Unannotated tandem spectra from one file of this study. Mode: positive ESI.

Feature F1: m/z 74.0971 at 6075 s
44.050 : 42% | 45.058 : 8% | 46.066 : 100% | 74.096 : 16%

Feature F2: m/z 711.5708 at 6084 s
46.065 : 15% | 325.212 : 2% | 343.224 : 13% | 344.228 : 1% | 369.352 : 1% | 370.357 : 1% | 438.365 : 1% | 711.568 : 100%

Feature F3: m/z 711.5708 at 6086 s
46.066 : 13% | 325.213 : 2% | 343.224 : 11% | 344.225 : 1% | 369.355 : 1% | 370.355 : 1% | 711.569 : 100%

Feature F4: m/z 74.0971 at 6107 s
44.050 : 39% | 45.057 : 5% | 46.065 : 100% | 74.096 : 22%

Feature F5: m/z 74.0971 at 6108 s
44.050 : 28% | 46.065 : 100% | 74.097 : 24%

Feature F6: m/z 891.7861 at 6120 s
243.212 : 9% | 244.214 : 6% | 261.221 : 58% | 262.224 : 30% | 573.486 : 26% | 574.491 : 37% | 575.498 : 6% | 577.518 : 16% | 578.521 : 33% | 599.502 : 21% | 600.506 : 52% | 838.734 : 11% | 856.746 : 100% | 857.747 : 14%

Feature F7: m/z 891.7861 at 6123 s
243.211 : 11% | 244.214 : 6% | 261.221 : 48% | 262.224 : 25% | 573.488 : 20% | 574.491 : 37% | 577.517 : 16% | 578.521 : 31% | 599.504 : 18% | 600.506 : 45% | 601.508 : 6% | 838.735 : 11% | 856.746 : 100% | 857.749 : 11%

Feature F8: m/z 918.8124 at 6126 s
46.065 : 100% | 261.220 : 7% | 573.487 : 5% | 599.501 : 5% | 855.740 : 8% | 918.809 : 18%

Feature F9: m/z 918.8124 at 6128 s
46.066 : 100% | 261.220 : 5% | 599.500 : 5% | 855.740 : 7% | 918.808 : 16%

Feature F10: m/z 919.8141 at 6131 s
46.066 : 100% | 261.222 : 4% | 578.521 : 5% | 856.741 : 8% | 919.810 : 20%

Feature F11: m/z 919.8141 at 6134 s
46.066 : 100% | 47.069 : 5% | 856.743 : 7% | 919.807 : 20%

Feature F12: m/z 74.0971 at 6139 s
44.050 : 34% | 45.058 : 5% | 46.066 : 100% | 74.096 : 19%

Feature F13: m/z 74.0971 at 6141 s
44.050 : 27% | 45.058 : 8% | 46.065 : 100% | 74.097 : 16%

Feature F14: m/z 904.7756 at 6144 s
275.200 : 39% | 573.486 : 25% | 577.518 : 100% | 587.464 : 25% | 599.503 : 35% | 605.476 : 71% | 605.537 : 20% | 613.482 : 26% | 631.493 : 88% | 632.493 : 18% | 773.627 : 27% | 855.742 : 53% | 869.722 : 64% | 887.732 : 28%

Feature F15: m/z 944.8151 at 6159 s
46.066 : 100% | 74.097 : 6% | 599.501 : 6% | 881.759 : 8% | 944.821 : 26%

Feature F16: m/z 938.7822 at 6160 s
46.066 : 13% | 283.206 : 10% | 291.209 : 6% | 309.221 : 18% | 339.290 : 6% | 575.502 : 10% | 577.518 : 100% | 578.520 : 16% | 601.517 : 8% | 603.533 : 25% | 621.487 : 15% | 647.500 : 9% | 903.741 : 51% | 904.745 : 11%

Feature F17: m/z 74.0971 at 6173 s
44.050 : 46% | 45.058 : 9% | 46.066 : 100% | 58.064 : 4% | 74.097 : 22%

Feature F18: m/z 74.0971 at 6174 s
44.050 : 27% | 45.058 : 6% | 46.066 : 100% | 74.097 : 20%

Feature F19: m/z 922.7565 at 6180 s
74.096 : 1% | 922.753 : 100%

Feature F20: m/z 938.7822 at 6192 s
46.066 : 9% | 173.132 : 6% | 213.161 : 4% | 291.212 : 9% | 309.221 : 26% | 575.500 : 17% | 577.517 : 100% | 578.524 : 17% | 603.533 : 4% | 621.487 : 10% | 647.500 : 11% | 903.738 : 47% | 904.742 : 11%

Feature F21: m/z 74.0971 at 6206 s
44.050 : 37% | 45.058 : 4% | 46.065 : 100% | 74.096 : 17%

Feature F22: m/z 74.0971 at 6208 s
44.050 : 31% | 46.066 : 100% | 74.097 : 26%

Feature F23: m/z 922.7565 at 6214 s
46.065 : 1% | 74.072 : 1% | 83.085 : 1% | 95.086 : 1% | 285.222 : 1% | 666.505 : 1% | 922.751 : 100%

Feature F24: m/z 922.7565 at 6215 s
46.066 : 1% | 67.054 : 1% | 127.073 : 1% | 151.110 : 1% | 319.229 : 1% | 603.531 : 1% | 604.545 : 1% | 628.470 : 1% | 873.691 : 1% | 922.753 : 100%

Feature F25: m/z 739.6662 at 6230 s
95.086 : 4% | 439.377 : 36% | 440.381 : 55% | 466.396 : 8% | 467.408 : 6% | 468.412 : 10% | 493.425 : 8% | 494.427 : 19% | 521.456 : 39% | 522.459 : 100% | 523.464 : 6% | 550.491 : 13% | 739.660 : 6%

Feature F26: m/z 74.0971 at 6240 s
44.050 : 38% | 46.066 : 100% | 74.096 : 25%

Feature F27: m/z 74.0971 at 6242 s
44.050 : 33% | 46.066 : 100% | 74.097 : 21%

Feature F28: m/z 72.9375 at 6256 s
44.049 : 3% | 45.034 : 12% | 55.935 : 57% | 72.937 : 100%

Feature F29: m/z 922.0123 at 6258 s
46.065 : 9% | 285.221 : 1% | 637.477 : 1% | 677.977 : 1% | 789.986 : 1% | 922.010 : 100%

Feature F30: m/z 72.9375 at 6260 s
45.034 : 17% | 46.064 : 7% | 55.934 : 100% | 72.937 : 94%

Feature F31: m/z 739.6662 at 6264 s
57.070 : 9% | 439.377 : 69% | 440.380 : 98% | 465.393 : 59% | 466.396 : 100% | 467.408 : 12% | 468.411 : 13% | 494.429 : 18% | 522.457 : 25% | 524.475 : 12% | 550.487 : 23% | 577.517 : 16% | 578.520 : 83% | 739.659 : 17%

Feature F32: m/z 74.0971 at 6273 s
44.050 : 29% | 45.058 : 6% | 46.066 : 100% | 74.097 : 21%

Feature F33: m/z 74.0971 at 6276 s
44.050 : 31% | 45.058 : 7% | 46.066 : 100% | 74.096 : 17%

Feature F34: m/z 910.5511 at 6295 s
46.065 : 1% | 184.072 : 1% | 283.018 : 21% | 284.021 : 3% | 341.306 : 1% | 577.516 : 2% | 611.462 : 1% | 613.473 : 1% | 628.541 : 2% | 649.520 : 1% | 650.518 : 8% | 651.531 : 5% | 910.547 : 100%

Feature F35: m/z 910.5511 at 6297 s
46.066 : 2% | 114.067 : 2% | 265.010 : 1% | 283.018 : 24% | 284.023 : 5% | 599.496 : 2% | 611.466 : 2% | 628.533 : 4% | 637.478 : 2% | 649.518 : 1% | 650.521 : 8% | 651.534 : 5% | 893.718 : 1% | 910.546 : 100%

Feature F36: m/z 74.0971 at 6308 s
44.050 : 39% | 46.065 : 100% | 74.097 : 27%

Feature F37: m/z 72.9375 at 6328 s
41.038 : 5% | 43.019 : 3% | 44.015 : 5% | 45.034 : 26% | 55.934 : 70% | 57.058 : 4% | 72.937 : 100%

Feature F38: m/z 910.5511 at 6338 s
265.007 : 1% | 283.019 : 20% | 284.023 : 3% | 285.023 : 1% | 575.496 : 2% | 599.489 : 1% | 601.510 : 1% | 627.533 : 1% | 628.535 : 2% | 649.516 : 2% | 650.519 : 8% | 651.530 : 3% | 893.703 : 1% | 910.549 : 100%

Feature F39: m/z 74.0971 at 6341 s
44.050 : 44% | 45.058 : 10% | 46.066 : 100% | 74.097 : 20%

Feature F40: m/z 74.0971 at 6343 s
44.050 : 23% | 46.066 : 100% | 74.097 : 21%

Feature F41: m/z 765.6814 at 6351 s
263.236 : 9% | 465.392 : 14% | 466.396 : 20% | 467.409 : 60% | 468.412 : 92% | 491.409 : 49% | 492.412 : 100% | 520.443 : 11% | 548.473 : 10% | 575.502 : 22% | 576.506 : 80% | 577.513 : 10% | 578.522 : 9% | 765.677 : 19%

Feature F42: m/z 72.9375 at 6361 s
43.019 : 14% | 45.033 : 28% | 55.935 : 87% | 56.049 : 4% | 72.937 : 100%

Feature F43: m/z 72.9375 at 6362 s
41.038 : 5% | 42.033 : 6% | 45.034 : 10% | 55.935 : 94% | 72.937 : 100%

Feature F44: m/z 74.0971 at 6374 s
44.050 : 29% | 45.058 : 7% | 46.066 : 100% | 74.096 : 15%

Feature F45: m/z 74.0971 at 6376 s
44.050 : 50% | 46.066 : 100% | 74.096 : 18%

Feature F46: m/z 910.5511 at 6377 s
97.064 : 1% | 189.163 : 1% | 283.019 : 19% | 284.023 : 1% | 301.218 : 3% | 575.503 : 5% | 613.480 : 1% | 614.323 : 1% | 628.539 : 3% | 637.477 : 2% | 649.518 : 3% | 650.516 : 12% | 651.532 : 2% | 910.547 : 100%

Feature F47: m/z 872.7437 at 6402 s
100.111 : 13% | 179.142 : 53% | 180.146 : 10% | 277.216 : 100% | 278.220 : 45% | 577.517 : 34% | 578.521 : 70% | 579.524 : 7% | 589.481 : 39% | 590.484 : 82% | 615.497 : 25% | 616.500 : 92% | 617.500 : 8% | 872.737 : 14%

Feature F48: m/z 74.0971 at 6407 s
44.050 : 22% | 45.058 : 5% | 46.066 : 100% | 74.097 : 17%

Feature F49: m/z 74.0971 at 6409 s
44.050 : 28% | 45.058 : 10% | 46.065 : 100% | 74.096 : 16%

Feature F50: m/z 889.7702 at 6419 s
277.216 : 87% | 278.218 : 39% | 577.515 : 36% | 578.522 : 63% | 589.479 : 37% | 590.483 : 68% | 591.489 : 14% | 595.472 : 14% | 615.497 : 51% | 616.499 : 100% | 617.504 : 13% | 627.534 : 7% | 629.541 : 38% | 872.738 : 64%

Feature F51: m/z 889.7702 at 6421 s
277.216 : 84% | 278.219 : 33% | 577.518 : 30% | 578.522 : 80% | 589.483 : 28% | 590.485 : 58% | 591.494 : 8% | 595.471 : 13% | 615.498 : 37% | 616.500 : 100% | 628.537 : 11% | 629.538 : 33% | 872.740 : 65% | 873.735 : 8%

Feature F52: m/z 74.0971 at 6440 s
44.050 : 36% | 46.065 : 100% | 74.097 : 37%

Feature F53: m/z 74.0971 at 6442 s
44.050 : 31% | 45.058 : 6% | 46.065 : 100% | 74.097 : 24%

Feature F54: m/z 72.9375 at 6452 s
44.050 : 3% | 45.014 : 3% | 45.034 : 10% | 46.065 : 5% | 55.934 : 73% | 56.049 : 9% | 58.065 : 6% | 72.937 : 100%

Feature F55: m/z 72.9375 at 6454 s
41.039 : 10% | 43.018 : 5% | 44.050 : 5% | 45.034 : 21% | 55.935 : 71% | 56.049 : 6% | 57.934 : 5% | 69.938 : 6% | 72.937 : 100%

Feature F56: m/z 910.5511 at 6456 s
74.097 : 2% | 88.111 : 2% | 282.992 : 1% | 283.020 : 25% | 284.020 : 2% | 341.300 : 1% | 427.173 : 2% | 601.512 : 2% | 628.534 : 4% | 649.510 : 2% | 650.517 : 8% | 651.535 : 2% | 668.516 : 2% | 910.546 : 100%

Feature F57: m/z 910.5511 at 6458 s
88.113 : 3% | 100.111 : 1% | 283.018 : 26% | 284.023 : 5% | 339.290 : 1% | 600.509 : 1% | 628.539 : 2% | 649.516 : 2% | 650.520 : 6% | 651.535 : 1% | 910.547 : 100%

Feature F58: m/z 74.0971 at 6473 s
44.050 : 34% | 45.058 : 6% | 46.065 : 100% | 74.097 : 35%

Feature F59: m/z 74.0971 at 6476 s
44.050 : 23% | 46.065 : 100% | 74.097 : 24%

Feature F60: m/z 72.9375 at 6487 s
42.034 : 17% | 44.013 : 5% | 45.034 : 26% | 55.935 : 100% | 56.057 : 6% | 72.937 : 91%

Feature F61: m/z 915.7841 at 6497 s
46.066 : 12% | 179.142 : 5% | 277.215 : 48% | 278.219 : 18% | 603.533 : 26% | 604.537 : 46% | 615.496 : 47% | 616.501 : 100% | 617.503 : 10% | 628.538 : 4% | 898.754 : 44% | 899.756 : 8%

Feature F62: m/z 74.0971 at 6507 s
44.050 : 29% | 45.058 : 7% | 46.065 : 100% | 74.096 : 16%

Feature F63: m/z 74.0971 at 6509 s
44.050 : 39% | 45.058 : 8% | 46.066 : 100% | 74.097 : 12%

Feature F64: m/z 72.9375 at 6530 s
41.038 : 4% | 42.999 : 7% | 43.018 : 11% | 44.997 : 9% | 45.033 : 29% | 55.935 : 99% | 72.937 : 100%

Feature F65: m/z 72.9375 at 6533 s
41.039 : 6% | 44.013 : 4% | 45.034 : 13% | 55.935 : 68% | 72.937 : 100%

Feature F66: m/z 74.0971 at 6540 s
44.050 : 51% | 45.058 : 8% | 46.066 : 100% | 74.096 : 18%

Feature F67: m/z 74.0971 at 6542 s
44.050 : 38% | 46.065 : 100% | 74.097 : 15%

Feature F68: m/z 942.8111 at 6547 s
46.066 : 85% | 201.163 : 11% | 243.212 : 11% | 267.210 : 11% | 277.216 : 10% | 285.221 : 58% | 605.549 : 71% | 606.552 : 13% | 623.502 : 16% | 625.518 : 15% | 700.464 : 9% | 907.774 : 100% | 908.779 : 24% | 942.813 : 35%

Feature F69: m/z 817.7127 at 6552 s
261.221 : 7% | 517.426 : 8% | 518.429 : 15% | 519.440 : 54% | 520.443 : 100% | 521.452 : 19% | 522.459 : 17% | 546.460 : 10% | 572.474 : 11% | 599.503 : 16% | 600.505 : 63% | 602.522 : 7% | 800.681 : 20% | 817.709 : 35%

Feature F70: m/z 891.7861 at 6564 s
95.085 : 6% | 280.232 : 8% | 545.460 : 6% | 577.516 : 28% | 578.521 : 71% | 591.501 : 31% | 592.506 : 55% | 603.529 : 8% | 604.529 : 13% | 617.513 : 21% | 618.516 : 100% | 631.554 : 14% | 874.751 : 20% | 891.778 : 28%

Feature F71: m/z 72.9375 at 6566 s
43.018 : 7% | 45.034 : 13% | 55.934 : 94% | 57.058 : 4% | 72.937 : 100%

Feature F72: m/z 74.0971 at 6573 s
44.050 : 38% | 45.058 : 6% | 46.066 : 100% | 74.097 : 24%

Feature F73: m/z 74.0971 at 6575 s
44.050 : 36% | 45.058 : 5% | 46.066 : 100% | 74.097 : 21%

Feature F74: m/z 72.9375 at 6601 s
41.014 : 3% | 41.039 : 8% | 43.018 : 5% | 45.034 : 15% | 55.935 : 64% | 72.937 : 100%

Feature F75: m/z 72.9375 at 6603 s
41.039 : 5% | 45.034 : 12% | 46.066 : 4% | 55.935 : 57% | 57.053 : 4% | 58.041 : 5% | 72.937 : 100%

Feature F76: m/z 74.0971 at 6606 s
44.050 : 36% | 45.058 : 5% | 46.066 : 100% | 74.097 : 14%

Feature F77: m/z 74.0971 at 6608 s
44.050 : 39% | 45.058 : 5% | 46.065 : 100% | 74.097 : 25%

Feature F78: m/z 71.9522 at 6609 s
40.160 : 4% | 42.035 : 23% | 44.050 : 28% | 44.245 : 2% | 55.956 : 13% | 56.050 : 8% | 57.059 : 7% | 71.952 : 100%

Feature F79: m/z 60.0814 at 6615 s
43.018 : 8% | 43.025 : 5% | 44.050 : 100% | 45.058 : 36% | 60.081 : 25%

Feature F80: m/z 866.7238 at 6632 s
201.164 : 17% | 233.189 : 18% | 285.221 : 18% | 545.456 : 46% | 547.470 : 67% | 569.454 : 40% | 571.471 : 26% | 573.487 : 40% | 593.453 : 29% | 595.472 : 25% | 599.500 : 69% | 623.498 : 21% | 849.694 : 43% | 866.715 : 100%

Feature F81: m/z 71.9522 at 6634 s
41.038 : 3% | 42.035 : 19% | 44.050 : 39% | 55.935 : 3% | 55.957 : 7% | 56.050 : 3% | 56.419 : 2% | 58.066 : 3% | 71.952 : 100%

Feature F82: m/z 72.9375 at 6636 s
42.034 : 10% | 45.034 : 26% | 55.935 : 96% | 56.050 : 7% | 72.937 : 100%

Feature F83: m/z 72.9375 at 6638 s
41.038 : 6% | 45.034 : 15% | 55.935 : 82% | 72.937 : 100%

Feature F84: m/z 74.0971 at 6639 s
44.050 : 29% | 46.066 : 100% | 74.097 : 22%

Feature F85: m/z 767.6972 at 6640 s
467.409 : 53% | 468.412 : 88% | 493.424 : 45% | 494.428 : 100% | 495.437 : 14% | 496.441 : 16% | 521.455 : 12% | 522.460 : 28% | 524.474 : 11% | 549.484 : 8% | 550.488 : 17% | 577.517 : 20% | 578.521 : 57% | 767.693 : 16%

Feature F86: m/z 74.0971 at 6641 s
44.050 : 30% | 45.057 : 5% | 46.066 : 100% | 74.096 : 17%

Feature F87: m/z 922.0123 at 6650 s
46.066 : 20% | 74.095 : 2% | 606.553 : 1% | 922.009 : 100%

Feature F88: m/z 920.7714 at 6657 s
46.066 : 100% | 605.545 : 4% | 920.759 : 7%

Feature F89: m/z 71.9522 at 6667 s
42.034 : 11% | 43.017 : 1% | 44.050 : 16% | 55.934 : 7% | 55.957 : 12% | 55.979 : 1% | 56.051 : 3% | 57.057 : 16% | 71.952 : 100%

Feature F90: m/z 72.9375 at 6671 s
41.038 : 3% | 43.018 : 6% | 43.037 : 4% | 44.014 : 3% | 44.997 : 5% | 45.016 : 3% | 45.034 : 18% | 55.054 : 6% | 55.935 : 67% | 56.964 : 6% | 72.937 : 100%

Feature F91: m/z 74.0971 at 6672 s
44.050 : 29% | 46.066 : 100% | 74.096 : 14%

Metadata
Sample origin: Homo sapiens
Acquired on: 6545 Q-TOF LC/MS
Dose: 50 uL injection
Title: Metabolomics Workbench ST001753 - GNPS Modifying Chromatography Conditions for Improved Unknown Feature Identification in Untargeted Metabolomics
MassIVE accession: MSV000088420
